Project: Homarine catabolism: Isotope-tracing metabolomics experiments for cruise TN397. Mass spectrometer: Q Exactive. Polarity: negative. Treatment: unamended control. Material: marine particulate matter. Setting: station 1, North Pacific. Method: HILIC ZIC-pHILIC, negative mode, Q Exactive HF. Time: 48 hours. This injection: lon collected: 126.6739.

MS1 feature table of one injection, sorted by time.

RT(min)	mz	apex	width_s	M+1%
18.37	107.024	2.1e5	14	-
18.37	108.019	1.8e5	4	-
18.37	138.066	1.5e5	5	-
18.37	166.061	6.8e4	21	-
18.37	104.024	6.3e4	12	-
18.39	102.055	6.3e4	35	-
18.40	100.003	5.9e4	50	-
18.43	214.080	8.1e4	24	-
18.43	256.946	4.4e4	43	-
18.45	66.008	2.2e5	10	-
18.45	108.019	1.2e5	8	-
18.45	84.019	8.9e4	6	-
18.45	84.027	6.0e4	12	-
18.45	272.924	4.3e4	25	-
18.47	190.073	4.2e4	11	-
18.48	132.983	4.9e5	40	-
18.48	160.062	5.0e4	7	-
18.48	134.071	4.6e4	17	-
18.50	61.003	1.0e5	7	-
18.50	61.027	6.8e4	15	-
18.51	145.051	2.3e5	12	-
18.51	122.035	1.8e5	4	-
18.51	186.078	6.1e4	11	-
18.51	216.089	4.2e4	11	-
18.54	263.912	4.7e4	9	-
18.57	112.014	5.5e4	9	-
18.57	93.000	4.5e4	49	-
18.61	146.071	4.2e4	11	-
18.62	133.984	1.4e5	37	-
18.65	61.004	6.8e4	13	-
18.67	76.990	3.9e5	129	-
18.67	80.916	2.8e5	4	-
18.67	136.939	1.9e5	6	-
18.67	134.894	1.5e5	6	-
18.70	145.051	3.4e5	5	-
18.70	122.035	2.5e5	5	-
18.70	90.009	2.1e5	7	-
18.70	61.027	8.4e4	10	-
18.70	187.062	7.4e4	18	-
18.71	105.045	2.3e5	5	-
18.71	118.040	1.8e5	6	-
18.71	89.013	7.9e4	8	-
18.71	172.062	7.3e4	5	-
18.75	61.043	4.7e4	7	-
18.81	158.925	4.4e5	12	-
18.81	136.939	1.4e5	7	-
18.82	78.918	1.7e5	9	-
18.82	78.958	1.2e5	11	-
18.84	76.987	3.2e5	4	-
18.84	138.931	1.5e5	11	-
18.84	140.046	1.3e5	11	-
18.84	144.056	1.2e5	14	-
18.84	94.003	1.0e5	21	-
18.84	179.057	7.0e4	12	-
18.84	171.138	5.2e4	11	-
18.85	148.051	5.0e5	12	10
18.85	82.029	5.0e5	12	-
18.85	105.045	4.8e5	16	-
18.85	163.062	4.4e5	12	12
18.85	134.035	4.3e5	13	-
18.85	121.051	4.1e5	11	-
18.85	90.009	4.0e5	11	-
18.85	110.035	3.8e5	12	-
18.85	81.045	3.8e5	25	-
18.85	130.040	3.6e5	14	-
18.85	123.055	3.6e5	12	-
18.85	93.008	3.5e5	12	-
18.85	133.051	3.4e5	11	-
18.85	65.997	2.8e5	17	-
18.85	159.067	2.7e5	11	-
18.85	171.067	2.6e5	12	-
18.85	150.066	2.5e5	13	-
18.85	69.008	2.2e5	11	-
18.85	149.046	2.1e5	10	-
18.85	147.067	2.0e5	19	-
18.85	125.035	2.0e5	12	-
18.85	116.024	1.9e5	6	-
18.85	94.029	1.5e5	11	-
18.85	104.024	1.4e5	5	-
18.85	98.035	1.4e5	6	-
18.85	119.024	1.4e5	17	-
18.85	146.071	1.4e5	12	-
18.85	76.003	1.3e5	18	-
18.85	96.056	1.3e5	19	-
18.85	123.019	1.2e5	6	-
18.85	161.046	1.2e5	17	-
18.85	108.056	1.2e5	12	-
18.85	120.019	1.1e5	13	-
18.85	214.081	1.1e5	26	-
18.85	202.073	1.1e5	11	-
18.85	173.082	1.1e5	20	-
18.85	165.077	1.0e5	6	-
18.85	135.055	1.0e5	12	-
18.85	152.046	9.9e4	12	-
18.85	184.062	9.7e4	10	-
18.85	160.062	9.5e4	10	-
18.85	178.061	9.3e4	11	-
18.85	61.027	9.1e4	7	-
18.85	216.089	8.4e4	10	-
18.85	72.008	8.0e4	17	-
18.85	72.992	8.0e4	11	-
18.85	147.030	7.8e4	11	-
18.85	115.029	7.0e4	11	-
18.85	185.082	6.8e4	12	-
18.85	142.040	6.8e4	15	-
18.85	117.045	6.7e4	10	-
18.85	158.046	6.5e4	19	-
18.85	94.040	6.2e4	15	-
18.85	146.054	6.2e4	7	-
18.85	205.073	6.2e4	7	-
18.85	174.078	5.8e4	10	-
18.85	112.014	5.5e4	17	-
18.85	183.067	5.3e4	43	-
18.85	124.040	4.9e4	10	-
18.85	318.852	4.8e4	8	-
18.85	95.060	4.4e4	22	-
18.87	61.036	1.0e5	13	-
18.87	190.073	9.3e4	11	-
18.87	68.024	7.3e4	18	-
18.87	93.019	6.1e4	14	-
18.87	115.050	5.4e4	7	-
18.87	162.078	5.3e4	19	-
18.87	143.035	5.2e4	11	-
18.87	228.089	5.1e4	11	-
18.87	93.045	5.1e4	7	-
18.87	99.008	4.3e4	8	-
18.88	61.005	7.4e4	12	-
18.88	61.008	4.1e4	23	-
18.90	84.019	1.7e5	17	-
18.90	113.034	1.5e5	26	-
18.90	134.894	9.6e4	11	-
18.90	97.003	6.1e4	7	-
18.90	159.030	5.5e4	12	-
18.90	176.046	5.5e4	11	-
18.90	126.030	5.1e4	58	-
18.90	191.057	5.0e4	13	-
18.92	61.027	9.0e4	17	-
18.92	92.032	8.1e4	25	-
18.93	66.008	4.8e5	11	-
18.93	118.040	3.6e5	11	-
18.93	124.051	3.2e5	17	-
18.93	157.051	2.8e5	14	-
18.93	175.062	2.7e5	11	-
18.93	111.019	1.9e5	12	-
18.93	137.035	1.7e5	13	-
18.93	89.013	1.6e5	12	-
18.93	177.077	1.4e5	12	-
18.93	187.062	1.4e5	16	-
18.93	146.035	1.4e5	11	-
18.93	133.040	1.3e5	12	-
18.93	172.062	1.3e5	11	-
18.93	160.051	1.3e5	13	-
18.93	134.071	1.1e5	6	-
18.93	173.046	1.0e5	11	-
18.93	198.078	9.5e4	12	-
18.93	150.030	8.9e4	11	-
18.93	117.020	7.8e4	7	-
18.93	188.057	7.6e4	12	-
18.93	174.066	7.0e4	34	-
18.93	151.062	6.9e4	9	-
18.93	119.035	6.7e4	17	-
18.93	135.067	6.7e4	13	-
18.93	119.060	6.2e4	39	-
18.93	93.028	5.9e4	7	-
18.93	96.019	5.8e4	7	-
18.93	156.056	5.8e4	18	-
18.93	149.035	5.4e4	7	-
18.93	176.082	4.9e4	10	-
18.93	122.024	4.8e4	13	-
18.93	158.035	4.7e4	17	-
18.93	116.034	4.2e4	28	-
18.93	176.057	4.1e4	7	-
18.95	82.040	5.2e5	42	-
18.95	131.035	4.9e5	11	-
18.95	95.024	4.6e5	11	-
18.95	107.024	3.5e5	13	-
18.95	97.040	2.9e5	25	-
18.95	121.040	2.7e5	11	-
18.95	108.019	2.6e5	12	-
18.95	138.066	2.0e5	10	-
18.95	186.078	1.8e5	11	-
18.95	162.066	1.8e5	16	-
18.95	67.029	1.5e5	12	-
18.95	189.078	1.5e5	16	-
18.95	110.043	1.3e5	11	-
18.95	139.050	1.0e5	10	-
18.95	164.046	1.0e5	7	-
18.95	137.046	8.4e4	13	-
18.95	135.030	8.0e4	17	-
18.95	201.078	7.7e4	14	-
18.95	107.037	7.3e4	8	-
18.95	112.039	6.8e4	12	-
18.95	151.050	6.7e4	19	-
18.95	164.082	6.7e4	11	-
18.95	161.082	6.6e4	12	-
18.95	191.093	6.0e4	14	-
18.95	154.061	5.4e4	13	-
18.95	200.094	5.0e4	18	-
18.95	167.057	4.2e4	9	-
18.96	76.987	4.3e5	6	-
